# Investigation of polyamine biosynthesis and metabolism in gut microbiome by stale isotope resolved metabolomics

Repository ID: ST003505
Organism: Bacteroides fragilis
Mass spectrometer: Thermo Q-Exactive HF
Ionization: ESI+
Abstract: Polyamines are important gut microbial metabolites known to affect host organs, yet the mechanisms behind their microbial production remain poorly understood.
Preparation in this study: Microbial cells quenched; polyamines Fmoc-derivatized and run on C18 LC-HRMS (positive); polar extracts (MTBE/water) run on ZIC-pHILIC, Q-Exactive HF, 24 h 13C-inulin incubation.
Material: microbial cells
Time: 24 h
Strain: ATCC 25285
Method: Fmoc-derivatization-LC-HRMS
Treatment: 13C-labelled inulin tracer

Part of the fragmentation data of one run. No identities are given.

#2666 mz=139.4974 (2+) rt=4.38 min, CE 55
m/z	Intensität %
65.5313	21
68.9979	21
69.0343	52
93.0705	29
94.0658	30
115.9706	23
116.9667	96
116.9720	29
174.9850	100
207.4962	33

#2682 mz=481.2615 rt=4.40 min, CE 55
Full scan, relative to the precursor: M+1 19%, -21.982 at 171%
m/z	Intensität %
160.0549	49
304.8661	25
306.1759	48
334.1709	24
352.1812	25
389.2489	43
417.2442	60
435.2541	30
463.2490	31
481.2617	100

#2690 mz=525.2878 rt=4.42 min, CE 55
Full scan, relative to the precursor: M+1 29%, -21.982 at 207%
m/z	Intensität %
70.0659	32
72.0815	10
131.9495	10
137.0029	10
154.9211	11
169.1334	12
304.8652	16
304.8823	17
461.3793	11
525.2882	100

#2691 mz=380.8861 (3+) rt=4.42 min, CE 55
m/z	Intensität %
81.0706	50
84.0813	45
99.0445	57
102.0918	24
123.1171	44
143.0941	27
145.0497	100
159.0654	45
202.1076	71
216.1232	32

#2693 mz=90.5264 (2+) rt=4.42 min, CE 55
m/z	Intensität %
56.8949	7
56.9656	50
65.0394	13
68.9528	100
72.9380	7
76.5159	14
77.5319	7
87.0047	13
113.9641	42
131.9745	12

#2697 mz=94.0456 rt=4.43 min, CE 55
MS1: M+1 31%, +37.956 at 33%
m/z	Intensität %
67.0550	31
80.9321	29
82.9290	16
91.0017	100
91.0550	22
92.0002	23

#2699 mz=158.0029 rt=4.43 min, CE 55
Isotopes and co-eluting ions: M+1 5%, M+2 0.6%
m/z	Intensität %
60.9873	4
78.9977	37
97.0081	100
106.9924	39
120.0239	8
125.0028	55
148.0186	4

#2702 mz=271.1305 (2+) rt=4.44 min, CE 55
m/z	Intensität %
70.0659	27
148.0189	19
155.8999	52
158.0396	27
160.0551	100
161.0651	24
163.0280	33
207.0544	29
233.0702	32
269.1078	19

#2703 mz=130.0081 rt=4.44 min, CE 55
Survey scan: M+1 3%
m/z	Intensität %
60.9873	6
78.9977	26
97.0081	100
120.0239	24

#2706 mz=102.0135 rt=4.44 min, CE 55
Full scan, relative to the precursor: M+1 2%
m/z	Intensität %
60.9873	12
78.9977	32
97.0081	100

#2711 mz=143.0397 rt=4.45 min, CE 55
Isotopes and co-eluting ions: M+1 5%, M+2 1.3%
m/z	Intensität %
60.9874	13
72.0492	10
78.9978	39
97.0082	100
120.0239	93
138.0343	45

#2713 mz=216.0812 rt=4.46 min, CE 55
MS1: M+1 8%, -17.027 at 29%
m/z	Intensität %
56.9656	6
70.0659	6
97.0081	22
120.0240	7
133.0078	100
147.0233	6
151.0183	13
156.0237	15
175.0547	10
192.9777	10

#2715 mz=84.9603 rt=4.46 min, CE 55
m/z	Intensität %
56.0503	4
56.9656	100
71.9526	23
84.9603	100

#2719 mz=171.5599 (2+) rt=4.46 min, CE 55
m/z	Intensität %
56.9656	43
72.0451	59
89.0716	30
97.0081	100
120.0239	55
130.0083	29
138.0571	32
144.0809	32
148.0185	27
160.0520	29

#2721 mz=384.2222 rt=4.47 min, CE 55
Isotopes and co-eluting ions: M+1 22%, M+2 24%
m/z	Intensität %
70.0659	62
81.0706	86
84.0815	77
102.0920	76
124.0190	59
130.0654	90
145.0497	86
160.0552	100
269.1080	65
289.1339	95

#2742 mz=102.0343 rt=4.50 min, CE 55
m/z	Intensität %
60.9873	10
78.9977	30
97.0081	100

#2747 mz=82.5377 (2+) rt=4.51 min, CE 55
m/z	Intensität %
55.0551	8
56.9656	62
67.5107	18
71.0298	100
71.5303	9
72.0286	10
80.0351	20
82.5378	23
100.0249	23
118.0353	7

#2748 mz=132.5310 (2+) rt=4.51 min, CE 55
m/z	Intensität %
65.2420	22
82.9290	23
86.0972	76
97.0082	93
99.0039	60
104.9083	100
105.0704	33
117.0576	25
122.0196	91
206.7021	25

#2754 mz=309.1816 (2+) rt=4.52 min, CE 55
m/z	Intensität %
81.0705	46
84.0815	37
99.0447	27
120.0579	100
123.1173	56
145.0496	61
159.0654	21
202.1077	50
202.1696	37
216.1233	26

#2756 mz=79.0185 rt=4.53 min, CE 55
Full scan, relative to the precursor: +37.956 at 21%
m/z	Intensität %
53.0395	4
56.9657	100
58.5055	7
60.9874	9
62.9795	3
67.5107	19
74.0904	3
76.5158	21
79.0187	4
79.0217	3

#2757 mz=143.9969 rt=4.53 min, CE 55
m/z	Intensität %
60.8874	16
60.9264	16
62.9299	68
78.9977	45
80.9099	15
84.9604	50
97.0082	84
120.0239	65
121.9667	100
138.0343	48

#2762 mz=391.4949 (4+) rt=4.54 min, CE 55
m/z	Intensität %
123.1172	15
130.0653	13
145.0498	35
146.0602	12
149.0235	100
159.0654	10
191.0816	12
202.1074	27
269.1083	10
289.1341	19

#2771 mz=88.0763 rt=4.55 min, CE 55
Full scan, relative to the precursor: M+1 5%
m/z	Intensität %
60.9173	1
70.0659	1
88.0763	100

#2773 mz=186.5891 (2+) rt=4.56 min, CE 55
m/z	Intensität %
56.9657	100
70.0659	26
86.0972	29
88.0223	17
152.0652	36
161.0705	57
165.1389	69
181.0651	18
204.0490	15
225.0549	14

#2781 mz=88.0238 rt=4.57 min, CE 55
m/z	Intensität %
70.0659	100
88.0223	40

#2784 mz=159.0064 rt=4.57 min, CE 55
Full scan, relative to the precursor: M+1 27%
m/z	Intensität %
55.9352	3
78.9977	25
97.0081	100
106.9924	30
120.0239	13
125.0028	48
130.0082	6
148.0186	6

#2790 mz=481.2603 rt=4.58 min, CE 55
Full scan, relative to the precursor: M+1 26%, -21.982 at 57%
m/z	Intensität %
160.0552	76
304.8688	64
306.1764	67
310.1700	57
351.1124	53
352.1810	46
389.2499	87
417.2445	100
435.2551	66
481.2615	73

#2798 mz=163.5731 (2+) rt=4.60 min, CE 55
m/z	Intensität %
56.9656	65
70.0659	27
80.9457	27
91.0548	52
95.0497	52
116.9666	100
121.9583	23
133.0287	84
135.0443	98
139.9823	80

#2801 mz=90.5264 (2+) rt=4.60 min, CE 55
m/z	Intensität %
56.9656	76
65.0394	23
67.5107	11
68.9528	100
72.9378	16
76.5159	18
77.3269	9
87.0047	19
113.9641	47
131.9746	11

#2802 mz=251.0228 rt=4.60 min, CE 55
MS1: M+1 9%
m/z	Intensität %
56.9656	18
97.0081	14
120.0238	6
177.0224	100
178.9712	16
181.0440	15
195.0330	43
199.0547	30
218.0489	8
227.0497	7

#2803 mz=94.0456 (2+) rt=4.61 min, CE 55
m/z	Intensität %
67.0551	29
91.0017	81
91.4821	23
92.0001	18
104.9083	22
121.9582	61
130.9586	48
148.9689	100
150.9661	37
171.9853	20

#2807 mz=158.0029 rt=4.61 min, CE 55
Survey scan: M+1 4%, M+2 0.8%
m/z	Intensität %
60.9873	3
78.9977	34
97.0081	100
106.9924	41
120.0240	8
125.0028	58
130.0081	4
148.0186	4

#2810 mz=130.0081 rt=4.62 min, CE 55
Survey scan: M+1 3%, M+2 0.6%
m/z	Intensität %
60.9873	7
78.9978	26
97.0082	100
102.0136	4
120.0239	24

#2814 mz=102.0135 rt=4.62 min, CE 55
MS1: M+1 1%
m/z	Intensität %
60.9873	12
78.9977	32
97.0081	100

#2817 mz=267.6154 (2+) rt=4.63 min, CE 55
m/z	Intensität %
56.9656	46
70.0659	100
72.0814	56
73.0291	50
138.0342	79
160.0522	38
193.1339	43
240.0816	52
301.0861	67
319.0966	33

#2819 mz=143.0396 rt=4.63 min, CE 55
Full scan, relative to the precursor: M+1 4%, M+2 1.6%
m/z	Intensität %
51.0429	4
60.9873	14
71.0520	4
78.9977	33
84.9605	8
97.0081	76
102.0136	8
120.0239	100
138.0343	27
143.0400	11

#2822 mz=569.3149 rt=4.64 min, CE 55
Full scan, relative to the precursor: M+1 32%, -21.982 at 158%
m/z	Intensität %
70.0660	22
84.0228	13
88.0024	12
130.0658	21
159.1950	13
291.1901	12
375.0713	16
490.3285	16
528.7703	13
569.3145	100

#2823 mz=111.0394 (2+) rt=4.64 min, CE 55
m/z	Intensität %
68.9529	86
70.9425	31
82.0658	34
86.9931	34
96.5313	59
100.0250	32
105.0038	100
105.5365	44
106.0044	37
107.0257	47

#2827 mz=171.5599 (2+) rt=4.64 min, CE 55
m/z	Intensität %
56.9656	51
67.0550	28
72.0451	63
89.0716	45
91.0548	29
97.0081	99
120.0239	44
138.0571	40
144.0809	100
160.0520	53

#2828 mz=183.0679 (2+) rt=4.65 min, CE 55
m/z	Intensität %
56.9656	72
70.0659	46
91.0548	57
124.0416	22
129.0520	48
138.0571	94
154.9075	61
160.0520	100
169.0573	42
171.5601	27

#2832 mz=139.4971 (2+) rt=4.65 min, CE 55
m/z	Intensität %
67.0550	27
69.0343	31
74.0972	29
93.0705	19
94.0657	31
97.0653	26
98.8981	26
116.9666	100
116.9716	22
174.9851	58

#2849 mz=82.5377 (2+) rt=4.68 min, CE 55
m/z	Intensität %
55.0551	8
56.9656	61
67.5106	13
71.0298	100
72.0286	13
80.0350	22
82.5378	22
100.0249	25
121.9582	6
123.0405	6

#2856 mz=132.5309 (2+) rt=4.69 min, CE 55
m/z	Intensität %
78.9977	24
82.9288	19
86.0970	67
97.0082	100
99.0038	56
104.9082	99
105.0703	31
117.0580	23
122.0197	92
206.6524	28

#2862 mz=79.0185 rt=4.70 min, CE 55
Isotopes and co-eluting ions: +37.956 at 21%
m/z	Intensität %
56.9656	100
58.5054	7
60.0451	4
60.9873	7
67.5106	17
68.3395	4
74.1448	3
76.5158	23
79.0186	4
79.0217	5

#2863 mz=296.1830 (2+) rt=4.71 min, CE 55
m/z	Intensität %
73.0292	55
81.0704	43
84.9604	100
89.0603	74
148.0188	61
151.0868	37
166.0295	53
177.0224	40
204.1359	68
304.8650	44

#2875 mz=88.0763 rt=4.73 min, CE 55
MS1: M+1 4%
m/z	Intensität %
70.0658	1
71.0134	1
73.9956	1
74.0202	1
88.0763	100

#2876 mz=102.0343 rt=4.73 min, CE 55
m/z	Intensität %
60.9873	10
78.9977	31
97.0081	100

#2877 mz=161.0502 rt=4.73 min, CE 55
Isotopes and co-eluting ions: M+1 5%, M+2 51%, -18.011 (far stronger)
m/z	Intensität %
56.9657	3
91.0548	3
97.0080	9
118.0654	5
120.0238	10
120.0810	6
138.0342	100
161.0503	11

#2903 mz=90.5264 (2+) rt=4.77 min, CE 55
m/z	Intensität %
56.9656	67
65.0394	26
67.5107	21
68.9529	100
72.9379	15
76.5159	18
79.0186	12
87.0047	26
113.9640	63
115.9645	12

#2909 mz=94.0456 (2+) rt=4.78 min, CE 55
m/z	Intensität %
67.0550	22
82.4768	20
91.0017	59
92.0001	18
121.9581	49
123.9551	20
130.9584	71
132.9554	20
148.9690	100
150.9658	23

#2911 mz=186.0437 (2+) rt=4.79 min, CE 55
m/z	Intensität %
56.9656	30
70.0659	16
86.0970	16
97.0081	24
98.0206	30
107.0258	45
140.1434	20
163.0547	33
177.0224	15
181.0652	100

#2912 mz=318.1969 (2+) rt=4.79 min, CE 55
m/z	Intensität %
70.0659	67
73.0292	58
89.0604	70
120.0812	30
130.0655	100
145.0499	31
170.0603	34
203.2151	47
203.2268	40
304.8658	42

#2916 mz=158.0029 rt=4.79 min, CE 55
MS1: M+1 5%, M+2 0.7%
m/z	Intensität %
60.9873	3
78.9977	43
97.0081	100
106.9924	40
120.0238	7
125.0027	54
130.0080	4
148.0185	4

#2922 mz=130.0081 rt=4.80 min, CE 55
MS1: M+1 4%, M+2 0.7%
m/z	Intensität %
60.9873	7
78.9977	25
97.0081	100
102.0136	4
120.0239	25

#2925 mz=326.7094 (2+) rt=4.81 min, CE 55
m/z	Intensität %
65.7770	21
70.0658	36
73.0291	30
84.0814	23
86.0970	23
89.0602	75
145.0496	41
179.0854	49
180.0888	100
202.1076	33

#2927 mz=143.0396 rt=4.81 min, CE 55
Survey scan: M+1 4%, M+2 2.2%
m/z	Intensität %
60.9873	10
71.0281	9
74.0240	9
78.9978	40
97.0081	98
102.0136	9
118.0336	8
120.0239	100
138.0343	40
143.0401	10

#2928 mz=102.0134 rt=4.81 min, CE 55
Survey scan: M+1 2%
m/z	Intensität %
60.9873	10
78.9977	30
97.0081	100

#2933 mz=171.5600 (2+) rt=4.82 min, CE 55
m/z	Intensität %
56.9656	25
72.0451	39
78.9977	21
89.0716	23
91.0549	24
97.0082	100
120.0239	36
138.0572	34
144.0810	48
160.0520	20

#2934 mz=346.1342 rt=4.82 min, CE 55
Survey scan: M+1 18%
m/z	Intensität %
159.0472	23
160.0550	100
164.0499	8
183.0710	9
259.1023	22
277.1129	58
295.1235	14
305.1078	40
323.1183	96
346.1344	13

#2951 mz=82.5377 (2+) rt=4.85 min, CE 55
m/z	Intensität %
55.0551	7
56.9656	65
59.5220	7
67.5106	13
71.0298	100
72.0286	10
76.5158	8
80.0351	26
82.5378	22
100.0248	26
